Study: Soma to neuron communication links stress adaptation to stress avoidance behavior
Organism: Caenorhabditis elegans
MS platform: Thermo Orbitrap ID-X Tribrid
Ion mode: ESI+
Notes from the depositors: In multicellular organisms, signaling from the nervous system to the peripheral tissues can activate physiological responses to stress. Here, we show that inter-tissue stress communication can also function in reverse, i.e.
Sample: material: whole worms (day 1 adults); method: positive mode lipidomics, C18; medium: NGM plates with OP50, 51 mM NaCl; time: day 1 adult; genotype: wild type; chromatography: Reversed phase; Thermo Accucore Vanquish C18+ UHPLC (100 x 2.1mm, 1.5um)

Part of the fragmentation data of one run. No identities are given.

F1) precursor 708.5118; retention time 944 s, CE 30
82.096(8)
439.203(13)
495.267(79)
551.328(100)
607.390(78)
663.458(22)

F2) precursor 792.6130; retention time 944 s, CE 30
87.076(7)
184.073(100)
185.077(21)
186.078(16)
447.802(7)

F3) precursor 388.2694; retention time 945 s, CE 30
88.112(100)
180.203(27)
257.723(24)
371.819(25)

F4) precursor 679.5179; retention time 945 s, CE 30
73.961(25)
495.268(80)
519.574(27)
551.330(100)
607.391(70)
663.446(34)

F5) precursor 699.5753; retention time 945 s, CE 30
83.951(90)
86.378(98)
96.552(85)
102.259(86)
141.803(81)
146.651(85)
228.305(98)
245.425(83)
248.368(88)
338.892(100)

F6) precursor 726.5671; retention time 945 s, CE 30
85.065(63)
121.101(63)
366.036(58)
407.315(100)

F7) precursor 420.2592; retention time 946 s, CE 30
55.774(100)
62.308(96)
64.257(89)
72.017(98)
122.472(97)
141.090(91)
158.851(90)

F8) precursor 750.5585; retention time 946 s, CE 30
88.112(100)
172.861(7)
608.565(10)
609.558(14)
659.140(7)

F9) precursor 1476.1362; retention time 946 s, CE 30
589.555(90)
590.560(7)
605.550(100)
606.552(8)

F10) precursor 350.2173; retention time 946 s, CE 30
87.864(92)
96.563(96)
100.337(93)
194.383(93)
200.745(94)
201.552(100)
213.583(100)

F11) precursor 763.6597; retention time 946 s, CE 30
102.128(4)
184.073(100)
185.076(22)
186.078(10)
445.331(9)

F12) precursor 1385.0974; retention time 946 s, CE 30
366.129(83)
495.699(100)
576.919(93)
589.555(99)

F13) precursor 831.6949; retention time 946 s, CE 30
102.127(100)
184.073(17)
197.794(8)
222.839(9)
589.556(35)

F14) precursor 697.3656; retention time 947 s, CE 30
85.086(100)
98.077(85)
191.621(84)

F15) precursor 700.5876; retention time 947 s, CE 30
81.298(95)
118.085(100)
211.098(83)
248.867(88)

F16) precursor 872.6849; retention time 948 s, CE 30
184.073(100)
616.198(4)
814.631(8)

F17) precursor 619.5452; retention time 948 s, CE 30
81.070(24)
95.085(28)
99.044(24)
109.102(19)
121.101(22)
123.117(21)
132.958(13)
147.117(15)
149.133(20)
161.133(13)
165.946(12)
175.149(13)
270.270(13)
487.529(13)
619.548(100)

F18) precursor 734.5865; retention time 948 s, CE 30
85.101(50)
169.844(59)
176.853(50)
184.072(78)
298.335(51)
358.140(49)
516.787(48)
519.758(44)
593.568(100)

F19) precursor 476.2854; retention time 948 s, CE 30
55.597(86)
87.166(80)
90.882(88)
127.745(94)
130.453(97)
169.386(100)
389.196(95)

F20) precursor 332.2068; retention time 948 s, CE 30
108.096(93)
108.758(100)
126.069(89)
126.524(93)
183.887(97)

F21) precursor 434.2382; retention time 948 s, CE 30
63.397(91)
139.434(80)
212.173(100)
339.623(93)

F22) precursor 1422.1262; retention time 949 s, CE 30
171.867(14)
229.128(16)
551.540(79)
589.557(100)
619.763(17)

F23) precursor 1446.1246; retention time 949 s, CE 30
184.074(7)
214.188(6)
322.657(7)
339.290(53)
340.292(21)
378.277(19)
589.554(94)
590.560(100)

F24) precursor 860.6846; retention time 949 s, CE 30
184.073(100)
212.792(5)
478.731(5)
532.436(7)
802.636(7)
834.312(6)

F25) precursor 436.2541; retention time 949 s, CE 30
149.023(100)
167.033(20)
226.015(17)
313.721(16)

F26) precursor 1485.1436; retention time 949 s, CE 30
160.159(12)
164.008(16)
184.072(15)
225.183(13)
363.290(72)
364.290(26)
589.554(100)
590.559(58)
628.538(18)
768.551(16)
769.556(16)
777.406(15)
1044.017(14)

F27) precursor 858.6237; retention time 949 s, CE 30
95.085(79)
109.101(67)
133.102(62)
140.087(59)
149.133(50)
163.148(56)
184.074(60)
430.034(57)
495.355(63)
623.110(58)
631.574(82)
858.629(100)

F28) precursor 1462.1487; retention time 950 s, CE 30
265.253(5)
293.285(4)
339.289(45)
340.293(16)
378.276(12)
605.550(100)
606.554(71)

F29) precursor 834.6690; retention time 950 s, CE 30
184.052(5)
184.073(100)
605.552(4)
606.556(7)
776.617(10)

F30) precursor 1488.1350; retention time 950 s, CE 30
164.010(9)
184.073(73)
248.071(8)
249.861(8)
274.319(8)
339.290(56)
340.294(20)
404.294(17)
605.550(100)
606.554(63)
631.572(15)
632.568(12)

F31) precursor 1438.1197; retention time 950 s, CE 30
184.072(18)
347.768(14)
551.542(55)
552.545(66)
605.552(100)
606.559(69)

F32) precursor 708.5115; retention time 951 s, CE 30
105.916(12)
495.266(91)
551.328(100)
607.388(78)
641.850(16)
663.451(39)

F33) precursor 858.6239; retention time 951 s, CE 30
95.086(27)
149.134(27)
184.073(100)
337.938(21)
372.887(20)
398.667(20)
708.370(26)

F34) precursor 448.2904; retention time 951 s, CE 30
59.060(75)
88.112(100)
101.118(56)
101.127(56)
372.336(57)

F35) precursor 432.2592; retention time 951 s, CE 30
88.112(100)
132.150(49)
215.121(48)
253.089(49)

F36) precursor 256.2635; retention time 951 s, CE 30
52.464(15)
55.669(20)
64.565(15)
78.812(18)
111.045(17)
116.673(19)
256.262(100)

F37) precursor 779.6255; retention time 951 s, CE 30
86.097(5)
184.073(100)
185.077(37)
186.078(20)

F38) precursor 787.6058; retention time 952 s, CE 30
184.073(100)
185.077(10)

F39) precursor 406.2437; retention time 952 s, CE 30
65.175(91)
101.624(95)
147.407(100)

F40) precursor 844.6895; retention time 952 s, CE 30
184.073(100)

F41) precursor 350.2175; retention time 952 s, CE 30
140.027(86)
254.941(94)
277.100(93)
294.198(100)

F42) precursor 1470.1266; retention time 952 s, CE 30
184.074(8)
293.284(6)
294.314(7)
307.300(10)
323.280(5)
325.273(13)
339.290(56)
340.294(7)
363.289(100)
378.275(23)
392.293(30)
613.552(7)
705.716(5)

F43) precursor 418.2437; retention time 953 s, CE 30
70.985(100)
141.016(96)
207.045(99)
238.202(100)
340.267(94)

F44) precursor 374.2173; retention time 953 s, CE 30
67.827(82)
249.295(74)
356.594(100)

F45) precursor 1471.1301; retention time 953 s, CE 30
184.073(8)
273.333(7)
293.286(7)
325.274(11)
339.289(78)
340.294(20)
363.289(100)
364.294(30)
378.279(15)
392.294(36)
574.095(7)

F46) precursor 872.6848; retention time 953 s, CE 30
184.073(100)
814.631(7)

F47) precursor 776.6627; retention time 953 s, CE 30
184.073(100)
185.077(7)

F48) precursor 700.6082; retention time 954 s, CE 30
113.059(86)
173.081(100)
209.859(41)
234.069(45)
324.103(46)
413.334(46)

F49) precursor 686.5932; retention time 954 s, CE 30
125.428(95)
152.626(89)
209.630(100)
223.777(96)

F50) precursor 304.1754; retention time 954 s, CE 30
51.351(74)
66.384(88)
78.580(80)
83.168(73)
85.352(85)
109.036(84)
125.319(100)
139.005(74)
160.883(98)

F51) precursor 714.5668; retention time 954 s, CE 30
88.049(66)
207.241(79)
367.077(82)
421.331(100)
